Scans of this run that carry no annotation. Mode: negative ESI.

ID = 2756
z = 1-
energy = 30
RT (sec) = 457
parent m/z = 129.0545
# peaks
MZ=53.6299 ab=86
MZ=57.7201 ab=69
MZ=71.5162 ab=100
MZ=83.1652 ab=73
MZ=101.4936 ab=83
$$$$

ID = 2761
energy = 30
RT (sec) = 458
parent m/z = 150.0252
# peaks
MZ=58.9931 ab=4
MZ=80.0881 ab=4
MZ=104.0196 ab=59
MZ=105.0159 ab=100
MZ=120.0154 ab=5
MZ=130.0167 ab=5
MZ=130.9910 ab=10
MZ=143.1583 ab=4
$$$$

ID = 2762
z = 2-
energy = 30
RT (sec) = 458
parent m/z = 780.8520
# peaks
MZ=109.0513 ab=5
MZ=111.0197 ab=5
MZ=115.2652 ab=5
MZ=180.0651 ab=15
MZ=189.4710 ab=7
MZ=198.0880 ab=41
MZ=205.1163 ab=6
MZ=209.0936 ab=20
MZ=277.0803 ab=12
MZ=380.1589 ab=39
MZ=390.1751 ab=9
MZ=426.7752 ab=7
MZ=468.2584 ab=7
MZ=477.1783 ab=39
MZ=478.1781 ab=8
MZ=485.2877 ab=49
MZ=486.2937 ab=7
MZ=486.4361 ab=6
MZ=580.2350 ab=10
MZ=658.2496 ab=100
MZ=659.2621 ab=22
MZ=713.3911 ab=21
MZ=762.8284 ab=7
MZ=763.3483 ab=8
MZ=772.3491 ab=6
MZ=849.4218 ab=14
MZ=850.4089 ab=9
MZ=867.4306 ab=60
MZ=868.4261 ab=22
MZ=885.4382 ab=30
$$$$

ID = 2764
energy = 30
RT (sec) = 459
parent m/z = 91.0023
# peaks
MZ=50.5578 ab=81
MZ=52.1793 ab=61
MZ=67.5044 ab=68
MZ=72.5067 ab=100
$$$$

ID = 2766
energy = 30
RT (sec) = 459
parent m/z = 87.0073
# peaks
MZ=50.7332 ab=60
MZ=87.0075 ab=100
$$$$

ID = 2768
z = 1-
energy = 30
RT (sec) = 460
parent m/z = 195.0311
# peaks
MZ=61.0087 ab=10
MZ=89.0042 ab=19
MZ=92.9276 ab=21
MZ=116.9994 ab=10
MZ=130.9908 ab=100
MZ=151.0387 ab=12
MZ=154.9915 ab=13
MZ=160.8421 ab=62
MZ=165.8919 ab=9
MZ=174.9996 ab=18
MZ=177.0150 ab=10
MZ=190.9991 ab=8
MZ=193.0154 ab=9
MZ=195.0302 ab=10
$$$$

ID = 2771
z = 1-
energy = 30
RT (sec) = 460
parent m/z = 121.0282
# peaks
MZ=71.6753 ab=6
MZ=75.7280 ab=4
MZ=121.0282 ab=100
$$$$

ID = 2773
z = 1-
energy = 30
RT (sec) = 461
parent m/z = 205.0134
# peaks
MZ=130.0154 ab=11
MZ=131.0125 ab=21
MZ=158.0110 ab=36
MZ=159.0084 ab=100
MZ=161.0243 ab=2
MZ=164.9957 ab=3
MZ=175.0194 ab=3
MZ=205.0132 ab=2
$$$$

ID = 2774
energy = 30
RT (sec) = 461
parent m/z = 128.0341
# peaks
MZ=85.3735 ab=42
MZ=110.3152 ab=44
MZ=128.0331 ab=100
$$$$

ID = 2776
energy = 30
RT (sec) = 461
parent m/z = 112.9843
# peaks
MZ=68.9943 ab=100
MZ=112.9837 ab=6
$$$$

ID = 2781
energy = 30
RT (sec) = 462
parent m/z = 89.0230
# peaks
MZ=59.0125 ab=2
MZ=72.0631 ab=4
MZ=76.9528 ab=2
MZ=89.0233 ab=100
$$$$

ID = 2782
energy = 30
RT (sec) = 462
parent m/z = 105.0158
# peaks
MZ=53.2188 ab=79
MZ=72.9337 ab=97
MZ=74.7904 ab=81
MZ=89.7157 ab=100
$$$$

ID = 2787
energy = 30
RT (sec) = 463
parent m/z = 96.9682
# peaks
MZ=71.2587 ab=3
MZ=78.9574 ab=100
MZ=79.9559 ab=7
$$$$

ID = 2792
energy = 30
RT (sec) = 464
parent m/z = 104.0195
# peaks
MZ=50.4853 ab=81
MZ=50.9191 ab=95
MZ=54.4887 ab=100
MZ=56.7788 ab=91
MZ=82.4831 ab=86
$$$$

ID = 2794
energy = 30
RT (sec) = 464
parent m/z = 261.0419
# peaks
MZ=129.0199 ab=25
MZ=130.0167 ab=100
MZ=131.0123 ab=66
MZ=217.0360 ab=18
MZ=218.0311 ab=25
MZ=219.0274 ab=4
MZ=243.0312 ab=9
MZ=244.0290 ab=8
MZ=261.0433 ab=9
$$$$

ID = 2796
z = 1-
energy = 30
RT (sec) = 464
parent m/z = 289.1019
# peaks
MZ=87.0260 ab=54
MZ=131.0152 ab=63
MZ=155.0117 ab=82
MZ=171.0919 ab=100
MZ=195.8829 ab=52
MZ=205.0105 ab=59
MZ=225.0068 ab=82
MZ=229.0658 ab=55
$$$$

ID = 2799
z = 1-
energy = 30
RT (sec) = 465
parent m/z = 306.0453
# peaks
MZ=72.9373 ab=8
MZ=117.0042 ab=7
MZ=130.0153 ab=12
MZ=131.0123 ab=17
MZ=152.9960 ab=8
MZ=173.0270 ab=11
MZ=174.0240 ab=100
MZ=175.0191 ab=99
MZ=244.0294 ab=16
MZ=245.0231 ab=9
MZ=262.0387 ab=17
MZ=263.0353 ab=9
MZ=287.0396 ab=25
MZ=288.0331 ab=77
MZ=289.0334 ab=19
$$$$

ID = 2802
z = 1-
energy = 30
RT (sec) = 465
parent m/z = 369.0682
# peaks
MZ=246.9995 ab=97
MZ=282.8020 ab=72
MZ=289.1034 ab=100
$$$$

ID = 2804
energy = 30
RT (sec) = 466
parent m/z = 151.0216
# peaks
MZ=91.0795 ab=4
MZ=104.0196 ab=13
MZ=105.0157 ab=100
MZ=113.0020 ab=3
MZ=123.0446 ab=3
MZ=130.9924 ab=8
$$$$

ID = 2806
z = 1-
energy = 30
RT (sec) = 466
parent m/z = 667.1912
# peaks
MZ=101.9978 ab=44
MZ=192.7943 ab=43
MZ=280.2527 ab=49
MZ=289.1034 ab=100
MZ=337.7560 ab=50
MZ=509.5547 ab=57
MZ=583.2428 ab=50
MZ=605.3486 ab=48
$$$$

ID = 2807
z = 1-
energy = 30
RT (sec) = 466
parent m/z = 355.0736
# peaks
MZ=157.0768 ab=100
MZ=158.0792 ab=6
MZ=311.0855 ab=8
$$$$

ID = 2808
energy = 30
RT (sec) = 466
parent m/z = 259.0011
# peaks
MZ=59.0125 ab=6
MZ=128.0235 ab=22
MZ=129.0197 ab=100
MZ=130.0164 ab=78
MZ=131.0123 ab=9
MZ=146.9373 ab=13
MZ=152.9278 ab=6
MZ=154.9916 ab=56
MZ=174.9975 ab=84
MZ=194.2344 ab=6
MZ=195.0044 ab=26
MZ=197.1187 ab=6
MZ=198.9825 ab=8
MZ=201.0944 ab=7
MZ=215.0421 ab=8
MZ=216.0382 ab=33
MZ=217.0360 ab=10
MZ=238.9959 ab=7
MZ=241.0380 ab=7
MZ=242.0349 ab=15
$$$$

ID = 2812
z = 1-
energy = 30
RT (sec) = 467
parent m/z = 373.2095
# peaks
MZ=57.0333 ab=4
MZ=73.0390 ab=15
MZ=92.9624 ab=4
MZ=111.0186 ab=4
MZ=130.0855 ab=33
MZ=157.0750 ab=6
MZ=173.0918 ab=5
MZ=187.1087 ab=5
MZ=212.1054 ab=10
MZ=218.1992 ab=4
MZ=242.1886 ab=11
MZ=246.9001 ab=4
MZ=256.9716 ab=4
MZ=299.2077 ab=14
MZ=311.2113 ab=9
MZ=332.0247 ab=4
MZ=343.2018 ab=100
MZ=344.2054 ab=9
MZ=373.2119 ab=9
$$$$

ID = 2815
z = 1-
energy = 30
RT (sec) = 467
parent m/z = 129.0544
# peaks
MZ=55.1594 ab=90
MZ=59.6995 ab=84
MZ=66.5051 ab=98
MZ=72.9384 ab=100
MZ=86.4727 ab=86
MZ=87.6352 ab=91
$$$$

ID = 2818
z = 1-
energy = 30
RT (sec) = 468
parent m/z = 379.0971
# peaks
MZ=63.0144 ab=78
MZ=111.0819 ab=90
MZ=169.8421 ab=100
MZ=213.9011 ab=98
MZ=231.9738 ab=90
MZ=232.9993 ab=87
$$$$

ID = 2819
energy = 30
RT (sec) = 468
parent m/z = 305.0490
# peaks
MZ=64.0781 ab=4
MZ=130.0153 ab=10
MZ=131.0123 ab=11
MZ=154.9915 ab=14
MZ=173.0271 ab=38
MZ=174.0243 ab=100
MZ=175.0192 ab=47
MZ=181.0085 ab=7
MZ=197.0033 ab=5
MZ=220.9831 ab=10
MZ=244.0257 ab=12
MZ=261.0398 ab=8
MZ=262.0387 ab=12
MZ=286.0413 ab=7
MZ=287.0397 ab=55
MZ=288.0339 ab=42
$$$$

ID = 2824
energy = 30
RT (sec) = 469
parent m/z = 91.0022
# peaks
MZ=59.2389 ab=64
MZ=72.1438 ab=100
$$$$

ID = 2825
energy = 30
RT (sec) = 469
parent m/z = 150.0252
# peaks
MZ=72.9355 ab=4
MZ=76.9681 ab=4
MZ=104.0197 ab=52
MZ=105.0160 ab=100
MZ=107.0487 ab=5
MZ=130.0153 ab=4
MZ=130.9924 ab=12
MZ=141.9635 ab=4
$$$$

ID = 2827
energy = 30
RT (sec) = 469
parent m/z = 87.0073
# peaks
MZ=55.4086 ab=34
MZ=58.1698 ab=30
MZ=60.2764 ab=29
MZ=60.8873 ab=31
MZ=64.1044 ab=38
MZ=71.6512 ab=30
MZ=76.6858 ab=35
MZ=79.7634 ab=30
MZ=87.0075 ab=100
$$$$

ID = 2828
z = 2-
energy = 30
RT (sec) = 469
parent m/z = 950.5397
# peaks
MZ=341.1847 ab=5
MZ=410.2061 ab=6
MZ=662.3672 ab=10
MZ=662.8703 ab=8
MZ=677.8698 ab=6
MZ=740.4135 ab=6
MZ=740.9297 ab=5
MZ=760.4517 ab=7
MZ=793.4777 ab=12
MZ=793.9601 ab=9
MZ=795.9621 ab=8
MZ=796.4531 ab=9
MZ=796.9665 ab=6
MZ=808.9858 ab=7
MZ=825.4700 ab=24
MZ=825.9865 ab=21
MZ=826.4869 ab=8
MZ=837.9800 ab=12
MZ=838.4882 ab=7
MZ=840.4757 ab=25
MZ=840.9818 ab=23
MZ=841.4941 ab=13
MZ=846.4916 ab=91
MZ=846.9827 ab=75
MZ=847.4976 ab=37
MZ=847.9954 ab=9
MZ=852.4800 ab=12
MZ=852.9763 ab=18
MZ=853.4971 ab=11
MZ=861.4991 ab=98
MZ=862.0028 ab=100
MZ=862.5069 ab=41
MZ=863.0114 ab=15
MZ=869.0089 ab=6
MZ=883.5247 ab=10
MZ=884.0157 ab=12
$$$$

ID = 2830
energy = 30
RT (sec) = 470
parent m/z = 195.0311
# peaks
MZ=61.0087 ab=7
MZ=70.0043 ab=5
MZ=79.9516 ab=5
MZ=89.0034 ab=17
MZ=92.9276 ab=19
MZ=116.9994 ab=10
MZ=130.9910 ab=100
MZ=148.9841 ab=6
MZ=151.0387 ab=5
MZ=154.9915 ab=18
MZ=160.8401 ab=57
MZ=165.8919 ab=11
MZ=174.9996 ab=9
MZ=191.0016 ab=8
$$$$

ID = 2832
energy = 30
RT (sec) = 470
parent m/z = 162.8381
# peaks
MZ=71.9165 ab=3
MZ=90.0608 ab=2
MZ=92.9939 ab=2
MZ=118.9918 ab=21
MZ=142.9911 ab=5
MZ=162.8380 ab=100
$$$$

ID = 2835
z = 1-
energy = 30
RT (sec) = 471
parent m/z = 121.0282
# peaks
MZ=55.2758 ab=3
MZ=59.7810 ab=4
MZ=71.0356 ab=3
MZ=71.6788 ab=5
MZ=121.0280 ab=100
$$$$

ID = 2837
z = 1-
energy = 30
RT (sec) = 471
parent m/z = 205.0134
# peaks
MZ=130.0153 ab=9
MZ=131.0124 ab=22
MZ=158.0109 ab=37
MZ=159.0084 ab=100
MZ=161.0224 ab=3
MZ=164.9957 ab=3
MZ=175.0193 ab=3
MZ=185.0025 ab=2
MZ=205.0132 ab=2
$$$$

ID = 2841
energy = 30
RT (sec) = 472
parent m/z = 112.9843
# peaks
MZ=68.9943 ab=100
MZ=112.9844 ab=6
$$$$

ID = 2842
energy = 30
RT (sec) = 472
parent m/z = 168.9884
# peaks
MZ=69.4021 ab=3
MZ=71.7191 ab=3
MZ=85.7323 ab=3
MZ=87.9880 ab=4
MZ=96.1467 ab=3
MZ=98.4135 ab=3
MZ=114.7749 ab=3
MZ=160.2576 ab=4
MZ=168.9887 ab=100
$$$$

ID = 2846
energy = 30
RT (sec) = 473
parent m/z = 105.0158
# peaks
MZ=52.0651 ab=59
MZ=57.1634 ab=47
MZ=59.3112 ab=51
MZ=71.6638 ab=100
$$$$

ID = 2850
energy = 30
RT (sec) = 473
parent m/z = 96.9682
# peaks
MZ=70.9289 ab=3
MZ=78.9574 ab=100
MZ=79.9557 ab=5
$$$$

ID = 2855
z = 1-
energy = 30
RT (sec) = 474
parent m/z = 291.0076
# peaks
MZ=101.9050 ab=6
MZ=129.0199 ab=10
MZ=130.0167 ab=24
MZ=131.0123 ab=26
MZ=166.9918 ab=16
MZ=186.9992 ab=100
MZ=207.0032 ab=37
MZ=218.0311 ab=7
MZ=227.0113 ab=8
MZ=230.9884 ab=9
MZ=255.8888 ab=8
MZ=256.8856 ab=9
MZ=261.0398 ab=7
$$$$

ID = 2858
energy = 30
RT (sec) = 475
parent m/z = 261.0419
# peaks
MZ=129.0198 ab=28
MZ=130.0167 ab=100
MZ=131.0123 ab=67
MZ=216.0386 ab=3
MZ=217.0329 ab=17
MZ=218.0310 ab=30
MZ=219.0267 ab=4
MZ=243.0312 ab=11
MZ=244.0261 ab=10
MZ=261.0397 ab=12
$$$$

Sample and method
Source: Homo sapiens
Mass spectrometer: Agilent 6545 QTOF
Preparation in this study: Cells washed with PBS, extracted with ice-cold 80% methanol by freeze-thaw cycles, lyophilized; reversed-phase C18 LC with Agilent 6545 QTOF, m/z 100-1200, DDA MS/MS.
Strain: MDA-MB-231
Genotype: KDM2B knockdown (shKDM2B)
Material: breast cancer cells
Extract: 80% methanol
This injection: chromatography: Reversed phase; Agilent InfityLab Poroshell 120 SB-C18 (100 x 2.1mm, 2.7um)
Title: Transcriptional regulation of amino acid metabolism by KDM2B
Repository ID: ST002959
